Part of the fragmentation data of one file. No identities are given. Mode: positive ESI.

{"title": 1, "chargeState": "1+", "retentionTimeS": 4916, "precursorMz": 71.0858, "masses": [41.0535, 41.3043, 43.0316, 43.0702, 53.0539, 56.0775], "heights": [1000, 28, 80, 507, 102, 66]}

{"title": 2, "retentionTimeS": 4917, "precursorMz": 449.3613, "masses": [41.0530, 67.0716, 81.0874, 93.0866, 109.1212, 119.1030, 125.1153, 131.1034, 133.1217, 135.1352, 137.1518, 163.1674, 173.1529, 189.1847, 201.1862, 231.1567, 237.2023, 259.1870, 275.2925, 279.2498, 291.2528, 301.2725, 305.2642, 389.3579, 403.3739, 413.3589, 414.3654, 431.3698], "heights": [70, 78, 80, 81, 192, 84, 105, 151, 119, 70, 104, 87, 100, 73, 104, 74, 70, 80, 85, 92, 111, 88, 70, 270, 414, 1000, 77, 195]}

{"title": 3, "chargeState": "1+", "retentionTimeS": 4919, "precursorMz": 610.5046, "masses": [81.0883, 109.1211, 123.1353, 139.1310, 155.1283, 163.1676, 165.1840, 185.1391, 209.1762, 270.0166, 275.2150, 277.2361, 279.2520, 289.1073, 295.2490, 305.2649, 389.3586, 391.3736, 403.3756, 435.3639, 437.1228, 445.3820, 461.3833, 463.2339, 557.4719, 574.4700, 575.4830, 576.4866], "heights": [125, 94, 128, 284, 96, 130, 88, 483, 123, 103, 94, 356, 493, 89, 217, 161, 214, 99, 169, 257, 95, 92, 147, 104, 1000, 107, 604, 107]}

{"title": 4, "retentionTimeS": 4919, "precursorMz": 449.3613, "masses": [59.0761, 83.1048, 85.0819, 95.1037, 113.1147, 137.1540, 151.0928, 173.1529, 175.1729, 191.1647, 231.1938, 262.1235, 283.2638, 287.2175, 287.2533, 297.2789, 305.2314, 305.2680, 307.2073, 319.2793, 328.2919, 385.3664, 389.3611, 395.3510, 403.3774, 413.3600, 414.3625, 431.3699], "heights": [98, 208, 91, 156, 121, 99, 121, 267, 94, 96, 127, 123, 91, 140, 101, 94, 148, 136, 97, 164, 90, 154, 422, 405, 363, 1000, 166, 565]}

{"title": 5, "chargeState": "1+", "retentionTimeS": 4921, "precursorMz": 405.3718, "masses": [43.0692, 55.0701, 67.0721, 69.0871, 71.1038, 81.0879, 83.1038, 85.1204, 93.0835, 95.1042, 97.1202, 109.1200, 123.0992, 123.1373, 135.1385, 137.1521, 141.1445, 145.1223, 147.1359, 151.1682, 161.1525, 165.1484, 165.1837, 209.1726, 263.2934, 279.2547, 307.2813, 321.2998], "heights": [89, 106, 237, 265, 186, 628, 134, 88, 78, 1000, 213, 488, 113, 160, 100, 187, 78, 110, 74, 207, 72, 77, 174, 111, 225, 89, 77, 207]}

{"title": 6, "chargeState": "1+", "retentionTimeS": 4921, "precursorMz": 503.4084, "masses": [57.0858, 69.0869, 71.1028, 81.0869, 83.1025, 95.1052, 107.1054, 114.0839, 119.1047, 121.1211, 123.1362, 145.1219, 175.1688, 185.1529, 237.2045, 263.2221, 277.2366, 285.2070, 355.2796, 369.2963, 389.3191, 389.3423, 391.3004, 401.3571, 439.4089, 449.3920, 467.4055, 485.4124], "heights": [296, 368, 358, 179, 266, 577, 193, 394, 262, 319, 206, 187, 177, 293, 220, 193, 438, 318, 191, 238, 222, 209, 215, 235, 225, 175, 1000, 667]}

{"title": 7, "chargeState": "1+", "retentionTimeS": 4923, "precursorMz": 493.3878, "masses": [57.0864, 67.0711, 95.1059, 97.1220, 105.0543, 109.1218, 121.1228, 135.1370, 163.1672, 189.1830, 193.1421, 195.1620, 211.1506, 221.1729, 224.9911, 239.1835, 250.9699, 267.2163, 268.9814, 295.2473, 317.2606, 323.2748, 331.2808, 359.3155, 363.3449, 439.3757, 457.3842, 475.3946], "heights": [343, 335, 216, 280, 224, 595, 225, 178, 152, 184, 281, 152, 500, 254, 505, 226, 309, 224, 615, 614, 211, 1000, 160, 163, 175, 189, 185, 323]}

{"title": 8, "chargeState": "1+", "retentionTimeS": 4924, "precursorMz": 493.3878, "masses": [57.0875, 71.1041, 83.1049, 95.1055, 97.1207, 100.1307, 105.0539, 109.1220, 111.1362, 121.0824, 124.1416, 125.0799, 193.1432, 211.1526, 224.9872, 250.9611, 263.0760, 267.2144, 268.9817, 295.2441, 313.2732, 323.2752, 415.3746, 439.3766, 457.3866, 475.3941, 475.4154, 476.4019], "heights": [231, 208, 82, 104, 183, 127, 157, 274, 91, 83, 84, 102, 154, 527, 139, 130, 83, 336, 137, 460, 110, 1000, 165, 168, 163, 162, 111, 87]}

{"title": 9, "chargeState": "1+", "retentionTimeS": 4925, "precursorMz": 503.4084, "masses": [43.0592, 57.0746, 69.0752, 81.0757, 83.0929, 85.1082, 95.0917, 111.1226, 189.1717, 191.1827, 245.1892, 257.1966, 277.1843, 277.2158, 293.2168, 301.2201, 345.2489, 347.2925, 355.2647, 359.2999, 369.2844, 371.2962, 391.2859, 433.3384, 443.3930, 467.3945, 485.4044, 503.4084], "heights": [51, 45, 47, 84, 62, 63, 206, 71, 44, 49, 46, 45, 41, 49, 42, 60, 44, 44, 51, 44, 45, 41, 46, 46, 62, 236, 162, 1000]}

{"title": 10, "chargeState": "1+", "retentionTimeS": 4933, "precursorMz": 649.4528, "masses": [85.0277, 97.0647, 137.0973, 137.1301, 139.1104, 169.1183, 180.1488, 183.0674, 184.0722, 197.0779, 211.1159, 215.0859, 235.1566, 357.0031, 379.2287, 434.2716, 447.2667, 447.3439, 475.3727, 477.2748, 479.3361, 493.2845, 534.2894, 613.4392, 617.4691, 631.4121, 631.4383, 647.4392], "heights": [215, 151, 173, 166, 184, 158, 332, 194, 415, 541, 201, 176, 229, 165, 188, 169, 173, 175, 1000, 152, 192, 295, 187, 246, 228, 246, 395, 168]}

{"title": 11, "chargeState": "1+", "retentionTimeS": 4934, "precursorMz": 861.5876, "masses": [86.0960, 105.1123, 124.9978, 143.1052, 184.0729, 185.0752, 186.0785, 257.2423, 269.2587, 388.1817, 413.2652, 414.2653, 471.2810, 471.3438, 472.3475, 589.3340, 603.2405, 656.3940, 658.7579, 677.4772, 678.4760, 703.4765, 745.5037, 778.7504, 802.4662, 803.4714, 825.5926, 843.5959], "heights": [90, 49, 57, 25, 195, 72, 56, 33, 27, 27, 626, 129, 24, 1000, 99, 21, 21, 24, 29, 38, 159, 22, 35, 31, 265, 29, 31, 57]}

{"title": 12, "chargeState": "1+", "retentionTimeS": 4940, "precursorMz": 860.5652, "masses": [86.0964, 184.0720, 337.2309, 501.2508, 677.4756, 678.3958, 678.4791, 713.4017, 749.1374, 772.4677, 783.4788, 801.4687, 802.4692, 824.5709, 842.5891, 857.5623], "heights": [336, 334, 49, 28, 459, 28, 39, 32, 30, 32, 28, 1000, 163, 28, 76, 27]}

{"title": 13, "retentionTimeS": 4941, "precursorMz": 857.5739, "masses": [86.0954, 154.0917, 184.0723, 185.0795, 186.0702, 467.2684, 483.2206, 549.2267, 621.4045, 675.4581, 675.5162, 779.6823, 798.4120, 798.5043, 799.5045, 804.5443, 812.5316, 821.5444, 839.5565, 839.6127, 840.5771, 857.5699], "heights": [152, 29, 906, 62, 30, 18, 38, 22, 39, 21, 110, 44, 24, 20, 485, 35, 23, 57, 199, 34, 48, 1000]}

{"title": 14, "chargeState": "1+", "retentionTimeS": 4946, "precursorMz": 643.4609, "masses": [72.0773, 86.0955, 87.0997, 162.9261, 184.0690, 187.1476, 221.1854, 281.2402, 297.2790, 321.2351, 330.1939, 360.2422, 445.3082, 458.3911, 459.4015, 460.4001, 544.2683, 579.8517, 583.3943, 584.3917, 585.3878, 611.4180, 612.4288, 625.2526, 625.4573, 626.4551, 639.1533, 643.4572], "heights": [9, 46, 11, 10, 25, 8, 10, 7, 9, 9, 8, 8, 9, 16, 31, 76, 9, 8, 38, 178, 16, 30, 9, 11, 92, 11, 8, 1000]}

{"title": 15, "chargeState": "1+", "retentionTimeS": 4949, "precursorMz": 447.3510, "masses": [67.0551, 69.0694, 81.0706, 86.0960, 95.0854, 97.1008, 98.1031, 105.0700, 121.1012, 123.1175, 151.0725, 158.9746, 159.1153, 163.1400, 166.0933, 175.1499, 205.1198, 208.0546, 236.0866, 247.2357, 264.2448, 338.2152, 411.3306, 411.3624, 415.3108, 429.3324, 429.3601, 447.3444], "heights": [58, 97, 85, 66, 55, 44, 47, 55, 49, 120, 54, 48, 47, 44, 48, 103, 52, 44, 54, 61, 57, 47, 66, 57, 62, 64, 58, 1000]}

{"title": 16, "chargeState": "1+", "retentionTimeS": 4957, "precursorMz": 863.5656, "masses": [86.0981, 147.1139, 184.0727, 324.1284, 329.2347, 397.2098, 413.2666, 452.3293, 453.3249, 459.2422, 473.3505, 507.2377, 603.4281, 647.4568, 676.4338, 679.4783, 680.4935, 681.4958, 696.4139, 803.4869, 804.4321, 804.4800, 805.4895, 827.5240, 827.5833, 828.5462, 845.5629, 863.5558], "heights": [15, 15, 276, 27, 11, 14, 26, 18, 72, 11, 39, 14, 14, 13, 19, 30, 135, 19, 12, 55, 26, 199, 32, 11, 11, 40, 39, 1000]}

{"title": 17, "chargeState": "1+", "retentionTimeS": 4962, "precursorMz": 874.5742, "masses": [124.9995, 151.1101, 184.0703, 185.0741, 263.2328, 376.1089, 459.3108, 471.2740, 478.3704, 499.3599, 548.2646, 551.3503, 583.1419, 605.3489, 620.1438, 651.4766, 675.3857, 691.4427, 691.5028, 692.4412, 708.4128, 726.6986, 730.5880, 815.5157, 848.9199, 856.5632, 857.5649, 874.5710], "heights": [23, 23, 448, 25, 27, 38, 51, 27, 42, 19, 22, 43, 20, 25, 22, 28, 36, 22, 20, 26, 18, 53, 20, 42, 26, 62, 32, 1000]}

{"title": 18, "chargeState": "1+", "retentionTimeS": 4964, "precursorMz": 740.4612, "masses": [86.0957, 121.0982, 131.0870, 133.1002, 164.0701, 177.0336, 184.0720, 185.0234, 269.2216, 282.2773, 361.2750, 362.2699, 375.2067, 431.3476, 431.3681, 433.3134, 433.3647, 459.2414, 465.3378, 508.3753, 557.4187, 611.4069, 640.2300, 647.5985, 665.4135, 681.4071, 694.3611, 711.3040], "heights": [91, 71, 103, 126, 113, 227, 857, 187, 135, 416, 161, 61, 78, 90, 86, 83, 65, 72, 323, 67, 81, 1000, 114, 57, 155, 305, 61, 88]}

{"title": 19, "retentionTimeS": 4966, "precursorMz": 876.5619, "masses": [86.0960, 163.1173, 167.0689, 179.1064, 184.0724, 524.3711, 530.2785, 584.3400, 603.5345, 638.8586, 652.4171, 660.3711, 693.4673, 737.3973, 776.3699, 817.4598, 817.6813, 818.4630, 840.5812, 858.5807, 859.5865], "heights": [62, 29, 38, 43, 1000, 32, 33, 23, 21, 24, 21, 30, 170, 21, 21, 363, 27, 51, 35, 85, 34]}

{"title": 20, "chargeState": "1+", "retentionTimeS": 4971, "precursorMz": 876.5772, "masses": [79.0478, 86.0964, 98.9834, 184.0718, 497.3589, 693.4665, 694.4603, 700.4498, 716.4797, 817.4570, 818.4657, 840.6017, 844.3297, 858.5780, 858.9671, 859.6165, 876.5883], "heights": [11, 79, 19, 544, 15, 75, 16, 15, 14, 271, 32, 17, 13, 61, 17, 12, 1000]}

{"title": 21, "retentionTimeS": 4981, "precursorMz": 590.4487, "masses": [43.0555, 46.0666, 67.0545, 81.0704, 119.0858, 140.0667, 155.1038, 175.1460, 184.0735, 205.1919, 275.1972, 279.2297, 311.2177, 337.2347, 338.2382, 339.2486, 340.2507, 419.3540, 439.3558, 457.3593, 531.3295, 537.4257, 545.4563, 555.4395, 559.3988, 590.4455], "heights": [23, 29, 25, 24, 56, 22, 24, 25, 54, 25, 67, 34, 100, 30, 28, 1000, 55, 22, 20, 26, 20, 38, 27, 63, 34, 692]}

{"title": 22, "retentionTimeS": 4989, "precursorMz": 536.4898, "masses": [95.0856, 104.1071, 184.0731, 245.2242, 262.2518, 263.2555, 264.2650, 280.2628, 518.4898], "heights": [25, 91, 34, 24, 1000, 52, 40, 54, 106]}

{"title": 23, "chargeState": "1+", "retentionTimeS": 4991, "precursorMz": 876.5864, "masses": [71.0716, 86.0957, 104.1039, 124.9982, 139.1084, 184.0719, 185.0750, 253.1788, 524.3640, 693.4686, 817.4619, 818.4555, 840.5641, 858.5743, 859.6023, 876.5872], "heights": [15, 51, 19, 22, 17, 743, 20, 21, 19, 38, 82, 23, 22, 52, 15, 1000]}

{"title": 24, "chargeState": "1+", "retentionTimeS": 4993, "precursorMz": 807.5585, "masses": [60.0817, 104.1069, 125.0004, 184.0722, 185.0763, 651.4468, 707.4645, 719.4634, 772.5428, 789.5420, 807.5560], "heights": [23, 46, 41, 1000, 168, 22, 78, 36, 35, 22, 589]}

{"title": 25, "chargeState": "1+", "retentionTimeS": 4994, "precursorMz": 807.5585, "masses": [86.0981, 104.1068, 105.1096, 121.1021, 184.0723, 185.0744, 244.1154, 366.2055, 651.4420, 707.4725, 713.4686, 719.4645, 772.5417, 773.5494, 776.4901, 789.5498, 807.5533], "heights": [33, 96, 21, 20, 1000, 122, 20, 23, 47, 31, 24, 27, 48, 48, 22, 44, 727]}

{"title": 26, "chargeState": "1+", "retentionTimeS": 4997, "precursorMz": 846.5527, "masses": [59.0724, 104.1066, 184.0724, 185.0758, 496.3310, 634.4021, 828.5353, 829.5352, 846.5516], "heights": [29, 30, 1000, 41, 30, 35, 158, 28, 508]}

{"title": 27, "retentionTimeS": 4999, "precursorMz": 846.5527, "masses": [86.0971, 125.0020, 184.0722, 185.0724, 260.1450, 450.1907, 590.3626, 663.4376, 693.3157, 705.4890, 812.5389, 828.5275, 846.5531], "heights": [61, 39, 1000, 32, 37, 26, 32, 24, 23, 26, 24, 103, 623]}

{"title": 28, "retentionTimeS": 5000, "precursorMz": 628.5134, "masses": [46.0651, 59.0499, 74.0965, 95.0833, 99.0804, 104.1058, 135.1154, 171.1099, 195.1365, 222.2236, 223.0533, 225.1797, 253.0684, 263.2342, 277.2162, 278.2159, 279.2302, 281.2416, 295.2253, 296.2312, 297.2340, 319.2269, 331.1822, 355.0732, 371.1007, 560.3963, 593.4780, 596.3537], "heights": [41, 23, 56, 22, 21, 32, 31, 26, 25, 22, 21, 21, 29, 32, 78, 24, 30, 29, 1000, 37, 39, 30, 31, 32, 20, 24, 27, 26]}

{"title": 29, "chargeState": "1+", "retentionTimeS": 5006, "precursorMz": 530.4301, "masses": [57.0696, 69.0708, 71.0839, 81.0707, 85.1012, 100.1125, 101.0596, 109.1020, 113.0958, 122.1028, 125.0978, 135.0808, 139.1106, 161.1334, 175.1087, 175.1480, 178.1662, 185.1332, 192.1795, 206.1957, 224.1700, 251.1974, 269.1557, 306.1223, 387.1645, 494.3955, 512.4157, 513.4189], "heights": [460, 803, 412, 1000, 619, 877, 530, 508, 590, 446, 732, 495, 520, 567, 674, 643, 443, 438, 445, 578, 485, 431, 492, 795, 947, 732, 512, 660]}

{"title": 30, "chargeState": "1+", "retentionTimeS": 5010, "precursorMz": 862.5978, "masses": [55.0545, 71.0721, 86.0964, 104.1090, 124.9998, 184.0447, 184.0723, 185.0767, 299.1329, 341.2050, 478.3206, 592.3517, 679.4839, 680.4952, 704.4660, 704.4917, 744.5119, 792.5573, 803.4780, 804.4720, 816.5175, 826.5840, 844.6037, 845.5938, 862.6056], "heights": [25, 24, 91, 26, 22, 16, 715, 39, 28, 15, 19, 19, 132, 24, 18, 22, 45, 16, 166, 29, 29, 75, 249, 57, 1000]}

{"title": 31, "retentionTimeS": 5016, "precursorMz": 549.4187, "masses": [71.0860, 109.1001, 165.0898, 166.0945, 203.1039, 205.1195, 217.1194, 428.3629, 429.3688, 531.4407], "heights": [28, 21, 1000, 38, 35, 44, 26, 442, 77, 60]}

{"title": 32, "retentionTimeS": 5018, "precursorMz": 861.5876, "masses": [86.0958, 184.0724, 185.0748, 678.4807, 679.4875, 702.4727, 703.4691, 743.5068, 801.4711, 802.4687, 803.4761, 807.5717, 825.5770, 826.5903, 843.5916, 844.6047], "heights": [64, 1000, 151, 127, 56, 30, 165, 32, 23, 208, 88, 56, 63, 23, 388, 35]}

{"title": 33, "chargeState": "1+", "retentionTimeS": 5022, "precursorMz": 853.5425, "masses": [61.0840, 86.0956, 87.1021, 98.9860, 184.0734, 227.1853, 228.0742, 270.3087, 299.1340, 373.2216, 379.2367, 388.1805, 402.1389, 461.2188, 489.3532, 591.3887, 653.4604, 670.4682, 691.1734, 724.3696, 732.5841, 794.4610, 795.4765, 817.5565, 835.5468, 836.5452, 836.6025, 853.5393], "heights": [35, 81, 37, 23, 328, 34, 15, 25, 25, 16, 19, 15, 22, 14, 26, 43, 28, 33, 26, 32, 18, 204, 117, 24, 17, 56, 47, 1000]}

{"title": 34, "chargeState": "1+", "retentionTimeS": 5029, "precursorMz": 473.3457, "masses": [57.0704, 249.0661, 305.1285, 361.1910, 362.1947, 417.2532, 418.2587], "heights": [38, 29, 115, 1000, 57, 389, 33]}

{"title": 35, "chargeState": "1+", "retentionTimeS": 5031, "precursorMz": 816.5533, "masses": [60.0436, 86.0955, 95.0848, 109.0998, 129.0673, 184.0723, 212.0676, 386.2767, 407.2413, 460.2785, 467.3103, 478.2888, 480.3379, 616.4318, 616.5089, 629.5010, 633.4472, 634.4510, 753.4312, 757.3777, 757.4437, 758.4445, 763.2795, 780.5424, 780.5813, 798.5574, 799.5611, 816.5632], "heights": [34, 135, 60, 35, 59, 920, 39, 29, 38, 29, 39, 43, 46, 51, 41, 37, 341, 43, 48, 29, 443, 111, 35, 105, 77, 285, 70, 1000]}

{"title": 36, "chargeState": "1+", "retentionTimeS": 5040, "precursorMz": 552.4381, "masses": [46.0665, 83.0856, 95.0855, 97.1023, 98.1045, 100.1111, 109.1000, 111.0411, 111.0783, 123.1159, 125.0577, 143.0695, 151.1444, 157.0847, 255.2289, 261.2188, 263.2344, 277.1777, 277.2126, 280.2352, 374.3075, 391.3857, 400.3603, 405.3688, 499.4435, 516.4457, 534.4579, 552.4302], "heights": [79, 59, 57, 52, 52, 60, 67, 57, 93, 52, 140, 81, 72, 79, 50, 65, 54, 70, 54, 58, 55, 52, 63, 53, 56, 121, 136, 1000]}

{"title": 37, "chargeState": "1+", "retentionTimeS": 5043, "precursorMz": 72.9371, "masses": [41.0125, 42.0335, 43.0181, 44.0498, 44.1765, 44.4727, 55.0536, 55.9350, 56.0493, 57.0578, 72.9376], "heights": [60, 326, 295, 450, 38, 37, 147, 1000, 167, 56, 884]}

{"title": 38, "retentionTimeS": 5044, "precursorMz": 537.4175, "masses": [44.0500, 62.0606, 69.0703, 93.0687, 95.0860, 121.1023, 135.0805, 135.1164, 147.1161, 151.1093, 153.0895, 161.1299, 163.1479, 171.1148, 184.0716, 205.1575, 223.1675, 224.1717, 236.2371, 264.2673, 277.2141, 282.2798, 339.2454, 397.3661, 501.4629, 519.4402, 520.5069, 537.4113], "heights": [161, 24, 36, 28, 44, 28, 23, 44, 29, 39, 25, 32, 29, 22, 31, 66, 40, 44, 85, 1000, 224, 45, 53, 108, 27, 27, 71, 413]}

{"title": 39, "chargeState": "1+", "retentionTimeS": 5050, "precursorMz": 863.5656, "masses": [86.0957, 117.0867, 184.0730, 185.0775, 445.3525, 511.4008, 520.3550, 562.3447, 583.3520, 665.4531, 679.4767, 680.4918, 681.3915, 681.4977, 754.1524, 795.5222, 803.4877, 804.4822, 805.1411, 805.4904, 813.5272, 827.6018, 828.5273, 845.5286, 845.6111, 846.5660, 854.5154, 863.5618], "heights": [104, 17, 316, 60, 11, 17, 11, 23, 15, 22, 23, 82, 17, 42, 11, 15, 20, 175, 12, 51, 11, 22, 11, 27, 31, 27, 18, 1000]}

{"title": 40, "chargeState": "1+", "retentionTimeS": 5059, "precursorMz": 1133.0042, "masses": [264.2662, 520.5035, 521.5051, 538.5173, 539.5220], "heights": [187, 110, 26, 1000, 127]}

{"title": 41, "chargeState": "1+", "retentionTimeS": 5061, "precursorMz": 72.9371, "masses": [42.0328, 44.0499, 53.0380, 55.0546, 55.9350, 72.9366], "heights": [74, 544, 55, 111, 1000, 428]}

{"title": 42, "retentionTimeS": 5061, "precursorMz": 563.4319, "masses": [67.0542, 71.0863, 81.0710, 84.0878, 86.0964, 95.0860, 96.0898, 104.1072, 151.1118, 159.1135, 163.1102, 184.0719, 195.1736, 250.2218, 262.2526, 293.2354, 309.2628, 319.2211, 419.3855, 433.3719, 433.3973, 437.3537, 527.4539, 529.4266, 545.4758, 563.4284], "heights": [29, 30, 22, 20, 36, 21, 27, 1000, 39, 22, 31, 30, 24, 22, 51, 20, 24, 22, 36, 23, 22, 21, 22, 36, 34, 464]}

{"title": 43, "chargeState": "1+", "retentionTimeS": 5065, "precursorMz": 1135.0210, "masses": [264.2650, 265.2714, 520.5067, 521.5074, 538.5178, 539.5208, 540.5225, 639.4601], "heights": [109, 22, 171, 39, 1000, 199, 96, 49]}

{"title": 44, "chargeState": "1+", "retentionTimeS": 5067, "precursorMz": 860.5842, "masses": [71.0856, 86.0951, 104.1056, 184.0731, 393.3727, 441.2982, 442.3029, 442.7993, 620.3896, 625.3287, 662.4354, 677.4728, 678.4779, 692.4172, 702.4571, 703.4633, 768.4753, 800.4484, 801.4639, 802.4670, 824.5743, 828.5153, 828.5452, 831.3184, 842.5838, 843.5663, 843.6144, 860.5866], "heights": [29, 96, 69, 744, 23, 158, 96, 19, 21, 42, 25, 265, 24, 23, 41, 22, 22, 29, 548, 90, 88, 24, 24, 30, 139, 52, 19, 1000]}

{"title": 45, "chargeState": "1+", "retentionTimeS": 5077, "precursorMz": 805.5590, "masses": [86.0948, 169.1554, 184.0720, 363.7864, 479.2180, 526.3127, 569.3533, 645.4330, 647.3667, 746.4408, 751.5369, 762.4776, 787.5067, 805.5579], "heights": [20, 44, 1000, 47, 31, 22, 21, 23, 24, 48, 44, 23, 26, 979]}

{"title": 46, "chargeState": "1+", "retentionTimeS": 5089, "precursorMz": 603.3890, "masses": [81.0699, 121.0635, 121.0998, 160.0476, 161.1307, 179.1777, 181.0105, 182.0140, 184.0722, 199.0201, 209.1299, 247.1603, 283.2416, 285.2138, 343.2244, 368.2723, 427.3526, 458.3663, 475.1569, 527.8303, 557.3115, 585.4730, 603.3890], "heights": [25, 21, 26, 42, 75, 40, 119, 25, 81, 1000, 41, 29, 23, 26, 37, 40, 61, 25, 26, 34, 23, 72, 258]}

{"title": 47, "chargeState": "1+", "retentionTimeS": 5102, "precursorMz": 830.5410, "masses": [71.0727, 86.0965, 90.9758, 101.0588, 184.0724, 413.2669, 450.3997, 633.4269, 634.4178, 647.4702, 653.5477, 660.4114, 671.4788, 671.5393, 762.2854, 771.4536, 772.4525, 780.5518, 784.4784, 786.5335, 794.5010, 794.5536, 798.5632, 800.5148, 812.4677, 812.5223, 812.5802, 830.5378], "heights": [46, 33, 26, 16, 523, 22, 18, 22, 18, 102, 15, 20, 20, 22, 24, 271, 72, 104, 25, 16, 28, 35, 53, 19, 27, 55, 72, 1000]}

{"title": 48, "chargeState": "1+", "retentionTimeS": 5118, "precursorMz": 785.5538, "masses": [57.0686, 86.0968, 184.0726, 185.0747, 574.2428, 645.4926, 695.4309, 767.5392, 768.5508], "heights": [26, 33, 1000, 102, 23, 26, 20, 584, 268]}

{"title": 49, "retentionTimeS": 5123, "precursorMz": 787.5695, "masses": [44.0508, 104.1053, 125.0007, 184.0714, 269.2201, 295.1478, 297.9427, 307.0239, 424.1960, 448.8574, 491.4770, 493.2031, 534.1271, 647.5086, 652.4048, 659.2947, 726.4490, 728.4419, 751.5814, 756.5569, 757.2982, 769.5522, 770.5236, 770.5645, 787.5640], "heights": [25, 21, 26, 1000, 37, 32, 25, 24, 23, 41, 25, 21, 29, 24, 21, 33, 21, 31, 34, 47, 25, 317, 60, 33, 109]}

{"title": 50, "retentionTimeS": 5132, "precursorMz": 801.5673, "masses": [57.0505, 69.0713, 133.0845, 164.0058, 184.0725, 185.0745, 217.1770, 228.0840, 272.1167, 356.2260, 478.3324, 500.3155, 518.3204, 522.3228, 607.3058, 643.4639, 652.3658, 698.3498, 699.3445, 741.4387, 741.4790, 756.5577, 783.5675, 784.0066, 784.3314, 784.5001, 793.0186, 801.5688], "heights": [31, 34, 43, 38, 1000, 276, 30, 26, 28, 42, 59, 100, 76, 32, 26, 26, 27, 28, 29, 33, 30, 133, 848, 71, 30, 43, 79, 485]}

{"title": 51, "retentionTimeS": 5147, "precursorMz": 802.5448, "masses": [86.0964, 101.0947, 120.9636, 164.0084, 184.0718, 185.0747, 186.0770, 619.4668, 619.5139, 643.4683, 661.4753, 741.4453, 743.4582, 782.5654, 783.5573, 784.4865, 784.5674, 785.4844, 785.5690, 786.2964], "heights": [81, 25, 33, 56, 725, 268, 226, 36, 23, 146, 43, 84, 108, 30, 31, 288, 1000, 63, 58, 23]}

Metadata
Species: Homo sapiens
MS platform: 6545 Q-TOF LC/MS
Study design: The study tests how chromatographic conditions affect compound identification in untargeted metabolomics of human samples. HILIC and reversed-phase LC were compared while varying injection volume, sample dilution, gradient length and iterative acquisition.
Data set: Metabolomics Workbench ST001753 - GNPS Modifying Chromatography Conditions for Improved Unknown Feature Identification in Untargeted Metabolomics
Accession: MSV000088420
